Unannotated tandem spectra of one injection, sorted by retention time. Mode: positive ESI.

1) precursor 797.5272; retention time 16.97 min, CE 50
MZ=772.9226|INT=348;MZ=772.4232|INT=208;MZ=769.4399|INT=214;MZ=768.4393|INT=361;MZ=767.4418|INT=981;MZ=750.4302|INT=316;MZ=749.4448|INT=326;MZ=729.4111|INT=215;MZ=693.3833|INT=252;MZ=655.3588|INT=431;MZ=654.3530|INT=1000;MZ=637.3346|INT=460;MZ=621.3398|INT=236;MZ=594.3021|INT=191;MZ=582.2886|INT=234;MZ=554.2958|INT=300;MZ=553.3106|INT=544;MZ=538.2158|INT=206;MZ=524.2462|INT=369;MZ=504.2777|INT=231;MZ=499.2614|INT=260;MZ=497.2147|INT=274;MZ=471.2635|INT=193;MZ=467.1866|INT=428;MZ=466.2767|INT=331;MZ=428.2477|INT=198;MZ=412.2192|INT=261;MZ=400.1626|INT=224

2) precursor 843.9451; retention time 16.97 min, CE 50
MZ=802.9778|INT=377;MZ=768.4542|INT=505;MZ=767.4345|INT=1000;MZ=654.3590|INT=761;MZ=421.2509|INT=377;MZ=400.1663|INT=371

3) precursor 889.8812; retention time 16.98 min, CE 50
MZ=873.8273|INT=374;MZ=772.4240|INT=421;MZ=767.4385|INT=1000;MZ=654.3627|INT=662;MZ=637.3450|INT=339;MZ=524.2411|INT=453

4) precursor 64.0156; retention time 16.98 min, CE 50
MZ=47.3558|INT=1000;MZ=47.0442|INT=926

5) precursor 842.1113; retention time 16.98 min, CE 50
MZ=836.4527|INT=415;MZ=804.4297|INT=412;MZ=792.4588|INT=348;MZ=772.4175|INT=462;MZ=768.4525|INT=457;MZ=767.4419|INT=899;MZ=749.4390|INT=573;MZ=729.4084|INT=404;MZ=656.3679|INT=399;MZ=655.3685|INT=488;MZ=654.3602|INT=1000;MZ=637.3307|INT=407;MZ=569.3190|INT=306;MZ=553.3102|INT=549;MZ=445.2094|INT=417;MZ=428.2460|INT=385;MZ=412.2204|INT=402;MZ=400.1655|INT=419

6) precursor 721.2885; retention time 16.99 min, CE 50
MZ=639.1011|INT=1000;MZ=620.8331|INT=949;MZ=545.4078|INT=854

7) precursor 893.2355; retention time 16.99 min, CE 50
MZ=840.4182|INT=361;MZ=837.4248|INT=303;MZ=831.8073|INT=377;MZ=813.4139|INT=453;MZ=772.4266|INT=390;MZ=768.4431|INT=311;MZ=767.4476|INT=839;MZ=749.4486|INT=355;MZ=733.6542|INT=347;MZ=654.3585|INT=1000;MZ=502.7276|INT=253;MZ=497.2126|INT=313;MZ=496.2726|INT=269;MZ=479.2657|INT=261;MZ=467.1862|INT=305;MZ=400.1621|INT=328

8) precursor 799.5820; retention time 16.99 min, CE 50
MZ=796.1028|INT=633;MZ=786.7357|INT=478;MZ=767.4482|INT=1000;MZ=749.4366|INT=573;MZ=708.3712|INT=373;MZ=654.3625|INT=771;MZ=412.2215|INT=390

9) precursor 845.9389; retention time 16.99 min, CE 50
MZ=777.4476|INT=1000;MZ=458.2032|INT=856;MZ=440.2193|INT=827

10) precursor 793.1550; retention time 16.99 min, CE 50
MZ=5741.0229|INT=1000;MZ=4706.8467|INT=951;MZ=1814.5491|INT=820;MZ=1096.4656|INT=878

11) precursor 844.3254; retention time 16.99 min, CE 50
MZ=789.0121|INT=483;MZ=768.4512|INT=547;MZ=767.4443|INT=943;MZ=654.3555|INT=1000;MZ=553.3101|INT=650;MZ=474.5715|INT=484

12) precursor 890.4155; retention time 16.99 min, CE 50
MZ=876.4954|INT=218;MZ=866.5066|INT=436;MZ=820.4848|INT=306;MZ=813.4210|INT=202;MZ=795.4106|INT=188;MZ=772.9297|INT=196;MZ=772.4265|INT=271;MZ=768.4474|INT=414;MZ=767.4438|INT=1000;MZ=760.1683|INT=182;MZ=750.4396|INT=180;MZ=749.4406|INT=284;MZ=693.3915|INT=178;MZ=655.3620|INT=397;MZ=654.3582|INT=770;MZ=637.3321|INT=321;MZ=621.3444|INT=252;MZ=554.2866|INT=240;MZ=553.3104|INT=439;MZ=546.2617|INT=234;MZ=524.2462|INT=303;MZ=497.2141|INT=235;MZ=467.1905|INT=275;MZ=445.2114|INT=212;MZ=441.1948|INT=182;MZ=417.2137|INT=178

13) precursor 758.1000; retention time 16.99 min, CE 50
MZ=508.0008|INT=1000

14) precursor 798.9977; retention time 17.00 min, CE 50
MZ=796.1896|INT=515;MZ=768.4578|INT=437;MZ=767.4364|INT=495;MZ=654.3646|INT=1000;MZ=553.3060|INT=449

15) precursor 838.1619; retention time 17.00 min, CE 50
MZ=535.6472|INT=263;MZ=445.0624|INT=289;MZ=129.1030|INT=525;MZ=120.0807|INT=557;MZ=110.0715|INT=1000;MZ=92.0599|INT=261

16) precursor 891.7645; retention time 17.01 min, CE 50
MZ=813.4243|INT=407;MZ=768.4384|INT=354;MZ=767.4467|INT=1000;MZ=750.4244|INT=370;MZ=654.3637|INT=840;MZ=553.3079|INT=527;MZ=524.2623|INT=349;MZ=476.2539|INT=355;MZ=455.2252|INT=327;MZ=400.1662|INT=380

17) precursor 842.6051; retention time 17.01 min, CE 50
MZ=819.4832|INT=487;MZ=796.3772|INT=462;MZ=795.0088|INT=444;MZ=767.4406|INT=1000;MZ=721.3639|INT=472;MZ=654.3661|INT=663;MZ=638.3441|INT=457;MZ=412.2179|INT=375

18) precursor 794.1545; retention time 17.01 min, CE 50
MZ=581.8123|INT=427;MZ=447.3990|INT=472;MZ=119.1553|INT=472;MZ=110.0711|INT=1000

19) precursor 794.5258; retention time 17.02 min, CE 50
MZ=765.1843|INT=502;MZ=747.2820|INT=539;MZ=485.0349|INT=450;MZ=148.9045|INT=481;MZ=110.0707|INT=1000;MZ=107.9276|INT=377;MZ=84.0808|INT=753

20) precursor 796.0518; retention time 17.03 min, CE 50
MZ=666.3372|INT=1000;MZ=522.3892|INT=963;MZ=428.4867|INT=899

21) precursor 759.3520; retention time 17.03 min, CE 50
MZ=654.3593|INT=1000

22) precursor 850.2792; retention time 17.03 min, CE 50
MZ=654.3573|INT=1000;MZ=648.4942|INT=869

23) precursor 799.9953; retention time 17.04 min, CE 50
MZ=796.8548|INT=1000;MZ=767.4482|INT=770

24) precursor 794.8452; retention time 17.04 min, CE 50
MZ=348.3588|INT=498;MZ=251.2201|INT=540;MZ=167.2036|INT=405;MZ=110.0712|INT=1000;MZ=86.0963|INT=609

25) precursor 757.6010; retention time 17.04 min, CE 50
MZ=755.6087|INT=661;MZ=749.4427|INT=473;MZ=655.3560|INT=518;MZ=654.3564|INT=1000;MZ=637.3343|INT=516;MZ=636.8442|INT=607;MZ=553.3115|INT=642;MZ=546.2567|INT=436;MZ=494.6315|INT=429;MZ=467.1945|INT=508

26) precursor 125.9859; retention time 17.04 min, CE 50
MZ=108.0440|INT=1000;MZ=62.4501|INT=784;MZ=47.6522|INT=766;MZ=46.5323|INT=842

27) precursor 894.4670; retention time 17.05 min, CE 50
MZ=894.4743|INT=1000;MZ=767.4442|INT=991;MZ=714.4952|INT=990;MZ=514.6154|INT=908

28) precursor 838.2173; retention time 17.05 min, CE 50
MZ=494.5356|INT=253;MZ=129.1029|INT=218;MZ=120.0806|INT=372;MZ=110.0714|INT=1000

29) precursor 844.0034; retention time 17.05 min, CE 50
MZ=820.4742|INT=678;MZ=767.4432|INT=1000;MZ=748.4164|INT=470;MZ=701.3940|INT=457;MZ=654.3641|INT=744;MZ=553.3112|INT=670;MZ=542.1343|INT=373

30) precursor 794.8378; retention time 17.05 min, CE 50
MZ=291.7679|INT=604;MZ=147.2059|INT=611;MZ=110.0712|INT=1000;MZ=109.3134|INT=588

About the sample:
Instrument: Thermo Orbitrap Exploris 240
Run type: pooled QC
This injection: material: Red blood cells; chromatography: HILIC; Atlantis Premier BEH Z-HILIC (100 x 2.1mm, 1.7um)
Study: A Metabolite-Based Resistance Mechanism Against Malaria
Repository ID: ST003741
